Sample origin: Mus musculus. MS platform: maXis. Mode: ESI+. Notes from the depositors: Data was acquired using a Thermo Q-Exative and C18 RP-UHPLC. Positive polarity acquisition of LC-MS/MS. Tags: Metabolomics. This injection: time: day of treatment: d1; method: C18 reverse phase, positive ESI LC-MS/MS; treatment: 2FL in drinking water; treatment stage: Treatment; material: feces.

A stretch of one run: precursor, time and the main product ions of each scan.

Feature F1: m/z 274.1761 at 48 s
strong (>30%): 129.1020 198.9340 216.9408 234.9526
medium (5-30%): 161.1106 174.0370 212.0944 216.9698 217.1549 233.1281

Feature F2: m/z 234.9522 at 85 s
strong (>30%): 198.9310 216.9398 234.9493
medium (5-30%): 120.1636 148.1113 168.9276 168.9748 190.1459 200.9266 217.9446

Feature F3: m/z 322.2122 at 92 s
strong (>30%): 151.1233 234.1952 235.1827 246.0082 278.2224 280.2031 322.2115
medium (5-30%): 152.1246 233.0280 305.0653

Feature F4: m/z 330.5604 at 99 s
strong (>30%): 162.0558 282.0281
medium (5-30%): 134.0606 163.0591 202.0186 220.0293 238.0384 246.0073 256.0482 264.0178

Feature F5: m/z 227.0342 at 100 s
strong (>30%): 144.0454 162.0549
medium (5-30%): 116.0490 163.0590 172.0062 184.0062 210.0461 218.0134 220.0288 224.0240

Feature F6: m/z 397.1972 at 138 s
strong (>30%): 120.0827 150.0935 185.0993 186.1118 222.1208
medium (5-30%): 101.0172 110.0729 149.0623 210.1153 343.1652

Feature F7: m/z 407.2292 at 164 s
strong (>30%): 120.0824 126.0919 130.0855 146.0976 201.0979 257.1625 302.1838 344.1892 390.2013 407.2274

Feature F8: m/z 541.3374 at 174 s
strong (>30%): 191.0712 541.3362
medium (5-30%): 112.1129 129.1405 192.0744 248.1280 303.1686 319.2009 377.2551 378.2582

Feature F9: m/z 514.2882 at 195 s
strong (>30%): 110.0719 116.0709 120.0812 130.0867 144.1009 183.1476 187.1066 201.1238 206.1165 514.2902

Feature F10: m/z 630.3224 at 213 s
strong (>30%): 340.1977 368.1906 515.2570
medium (5-30%): 215.1386 227.1140 242.1488 279.1323 341.1998 355.2292 487.2628

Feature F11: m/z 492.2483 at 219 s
strong (>30%): 84.0821 116.0729 205.1324 449.2419 492.2441
medium (5-30%): 136.0835 148.1080 173.0995 226.1221 316.1667

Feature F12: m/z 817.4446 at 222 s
strong (>30%): 212.1013 229.1538 295.1403 313.1512 392.2181 408.2252 426.2337 467.2161 589.2971 817.4469

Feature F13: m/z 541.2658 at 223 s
strong (>30%): 166.0506 251.1393 541.2652
medium (5-30%): 122.0615 144.1021 233.1297 252.1429 273.1232 279.1328 444.2128

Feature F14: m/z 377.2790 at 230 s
strong (>30%): 96.0780 110.0756 116.0713 120.0810 147.0851 157.1025 175.1173 191.1192 340.1225 375.2670

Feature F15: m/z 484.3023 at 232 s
strong (>30%): 107.0504 110.0714 136.0718 156.0774 233.1689 466.2879 484.3005
medium (5-30%): 251.1521 258.1260 261.1266

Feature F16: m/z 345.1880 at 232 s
strong (>30%): 273.1671 345.1873
medium (5-30%): 274.1698
weak (<5%): 215.1301

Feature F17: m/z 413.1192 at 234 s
strong (>30%): 413.1196
medium (5-30%): 116.0709 120.0803 136.0807 137.0631 158.0618 203.0881 344.1228 365.1245 411.2375

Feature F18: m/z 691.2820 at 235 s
strong (>30%): 691.2820
medium (5-30%): 116.0732 120.0808 129.1042 148.1137 159.0825 263.1369 447.0938 463.1765 465.1984

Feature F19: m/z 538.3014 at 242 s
strong (>30%): 163.0873 181.0974 248.1763
medium (5-30%): 249.1788 276.1709
weak (<5%): 148.0052 277.1705

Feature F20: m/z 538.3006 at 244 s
strong (>30%): 163.0878 248.1759
medium (5-30%): 148.0060 164.0932 181.0984 182.0952 249.1803 276.1680 277.1736 536.2787

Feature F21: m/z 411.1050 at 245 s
strong (>30%): 411.1043
medium (5-30%): 116.0695 120.0813 163.1152 179.0869 238.1642 255.1493 271.0988 313.0825 409.2502

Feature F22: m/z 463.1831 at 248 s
strong (>30%): 463.1805
medium (5-30%): 120.0817 140.0720 153.0610 161.0623 165.1068 177.0556 193.0887 274.0661 419.2782

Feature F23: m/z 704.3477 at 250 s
strong (>30%): 283.1277 301.1365 328.1522 396.2119 414.2226 415.2266 424.2126
medium (5-30%): 116.0720 329.1448 442.2201

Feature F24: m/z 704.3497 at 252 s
strong (>30%): 84.0818 263.1378 284.1265 301.1383 328.1488 396.2135 414.2224 415.2265 589.2825
medium (5-30%): 129.1023

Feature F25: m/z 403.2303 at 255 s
strong (>30%): 331.2093 403.2287
medium (5-30%): 332.2122

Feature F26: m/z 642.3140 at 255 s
strong (>30%): 542.2512 543.2528 642.3126
medium (5-30%): 84.0826 110.0736 156.0761 181.0508 273.0794 337.2574 369.1825

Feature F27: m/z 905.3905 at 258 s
strong (>30%): 905.3920
medium (5-30%): 86.0980
weak (<5%): 120.0828 129.1020 244.1290 263.1393 536.2399 538.2254 597.2092 903.3794

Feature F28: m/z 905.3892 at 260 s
strong (>30%): 905.3951
medium (5-30%): 104.0527 136.0767 263.1387 360.2082 462.2574 607.2657 739.1292 858.4570 903.3601

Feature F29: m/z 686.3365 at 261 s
strong (>30%): 263.1385 396.2129 424.2067
medium (5-30%): 120.0817 264.1425 283.1284 310.1378 397.2157 543.2784 571.2774

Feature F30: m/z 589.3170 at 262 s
strong (>30%): 120.0822 343.1692 470.2941 589.3195
medium (5-30%): 129.1009 252.1659 263.1326 297.1827 547.2192 587.2865

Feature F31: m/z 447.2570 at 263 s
strong (>30%): 375.2356 447.2550
medium (5-30%): 95.0848 136.0623 147.1178 249.1695 299.1155 336.1742 376.2387 445.2676

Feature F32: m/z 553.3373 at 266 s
strong (>30%): 297.1964 325.1910
medium (5-30%): 184.1118 254.1542 279.1883 298.1994 326.1942 438.2757 439.2766
weak (<5%): 212.1090

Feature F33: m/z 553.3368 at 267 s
strong (>30%): 297.1965 325.1907
medium (5-30%): 184.1127 212.1079 254.1550 279.1848 298.1997 326.1963 438.2758 551.3657

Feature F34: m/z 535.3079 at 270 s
strong (>30%): 463.2895 535.3083
medium (5-30%): 148.0024 325.2246 413.2690 464.2889 479.3445 502.2615 520.2628 533.3792

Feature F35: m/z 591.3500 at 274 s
strong (>30%): 278.1914
medium (5-30%): 233.1337 279.1939
weak (<5%): 105.0696 117.0703 234.1371

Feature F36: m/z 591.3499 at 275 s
strong (>30%): 278.1917
medium (5-30%): 233.1337 279.1948
weak (<5%): 105.0708 117.0713 234.1381

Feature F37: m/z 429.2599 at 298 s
strong (>30%): 429.2596
medium (5-30%): 79.0542 119.0830 171.1186 189.1345 202.1373 253.1998 333.1713 413.2976 427.2473

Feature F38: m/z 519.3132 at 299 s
strong (>30%): 447.2930 519.3136
medium (5-30%): 448.2959 449.2972
weak (<5%): 171.0975 197.1260 215.1192 389.2505

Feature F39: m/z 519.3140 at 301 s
strong (>30%): 447.2933 519.3138
medium (5-30%): 448.2938
weak (<5%): 389.2492 449.2989

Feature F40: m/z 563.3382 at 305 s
strong (>30%): 491.3183 563.3387
medium (5-30%): 84.0808 201.9932 244.1243 328.1349 336.1160 431.8846 492.3200 493.3371

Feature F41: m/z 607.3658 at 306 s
strong (>30%): 535.3417 536.3460 607.3643
medium (5-30%): 86.0980 97.0449 196.1146 327.2027 471.2927 521.2643 524.2414

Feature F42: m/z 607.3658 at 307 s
strong (>30%): 607.3674
medium (5-30%): 116.0682 129.1004 147.1210 171.0783 175.0744 248.0410 447.8732 464.2471 535.3472

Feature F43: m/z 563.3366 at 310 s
strong (>30%): 563.3394
medium (5-30%): 146.1005 158.9630 308.1111 315.1382 337.2431 403.2737 457.2111 476.7652 491.3219

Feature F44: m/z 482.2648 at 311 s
strong (>30%): 132.0800 176.1073 335.1900
medium (5-30%): 105.0712 142.1206 177.1135 188.1441 211.1425 289.1894 444.2927

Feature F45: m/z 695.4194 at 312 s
strong (>30%): 695.4149
medium (5-30%): 105.0733 120.0824 127.0859 285.1216 364.9934 416.2271 536.2388 623.4019 693.3943

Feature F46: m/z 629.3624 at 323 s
strong (>30%): 629.3621
medium (5-30%): 84.0848 419.3514 432.2233 455.7965 514.2981 548.8432 557.3361 558.3614 591.9941

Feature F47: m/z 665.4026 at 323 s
strong (>30%): 665.4088
medium (5-30%): 109.0491 129.1022 171.1108 215.1406 260.1164 339.1734 355.1215 593.3818 594.3814

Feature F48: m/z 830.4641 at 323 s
strong (>30%): 244.1294 333.1813
medium (5-30%): 147.0783 227.1025 245.1327 287.1735 334.1848 474.2581 475.2615 587.3420

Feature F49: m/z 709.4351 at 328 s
strong (>30%): 637.4066 709.4312
medium (5-30%): 86.0980 110.0750 170.0554 195.0748 410.2217 564.5371 605.2188 642.7464

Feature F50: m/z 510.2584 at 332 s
strong (>30%): 413.2066 510.2541
medium (5-30%): 116.0686 138.1080 252.1501 271.1854 300.1233 358.8250 403.4411 424.9554

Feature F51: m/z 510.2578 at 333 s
strong (>30%): 413.2056 510.2560
medium (5-30%): 154.0811 251.1329 254.1174 269.9122 300.1217 367.1948 414.2019 506.7297

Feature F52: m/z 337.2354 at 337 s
strong (>30%): 337.2343
medium (5-30%): 129.0204 179.0556 237.1918 238.9249 248.9405 277.9169 310.0018 310.9020 314.2162

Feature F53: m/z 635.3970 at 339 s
strong (>30%): 563.3768 635.3974
medium (5-30%): 564.3792
weak (<5%): 323.2152 327.1767 371.1986 389.2398 403.2338 505.3346 565.3768

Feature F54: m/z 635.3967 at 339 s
strong (>30%): 563.3755 635.3970
medium (5-30%): 564.3766
weak (<5%): 120.0808 506.3448 552.3930 559.3356 561.2377 565.3849 619.3261

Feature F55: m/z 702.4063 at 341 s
strong (>30%): 333.1812
medium (5-30%): 116.0705 287.1758 334.1835 474.2589 587.3422
weak (<5%): 229.1547 288.1774 335.1853 446.2647

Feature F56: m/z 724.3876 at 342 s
strong (>30%): 364.2199 681.3619 724.3879
medium (5-30%): 365.2243 374.2033 521.2725 523.2976 549.2698 651.4308 680.3605

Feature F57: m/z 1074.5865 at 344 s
strong (>30%): 244.1295
medium (5-30%): 116.0734 120.0811 245.1311 263.1395 315.1711 462.2414 577.3031 716.3937 831.4624

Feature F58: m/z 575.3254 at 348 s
strong (>30%): 158.0958 271.1810 272.1847 319.1828
medium (5-30%): 229.1549 299.1752 305.1298 347.1714 412.2602 413.2650

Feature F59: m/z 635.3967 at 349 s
strong (>30%): 563.3733 635.3956
medium (5-30%): 91.0594 139.1143 219.1380 354.6645 475.4897 486.4500 495.2896 513.4328

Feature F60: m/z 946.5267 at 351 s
strong (>30%): 263.1376 287.1747 315.1716 384.2259 412.2205 428.2514 462.2380 525.3055 577.2997 716.4001
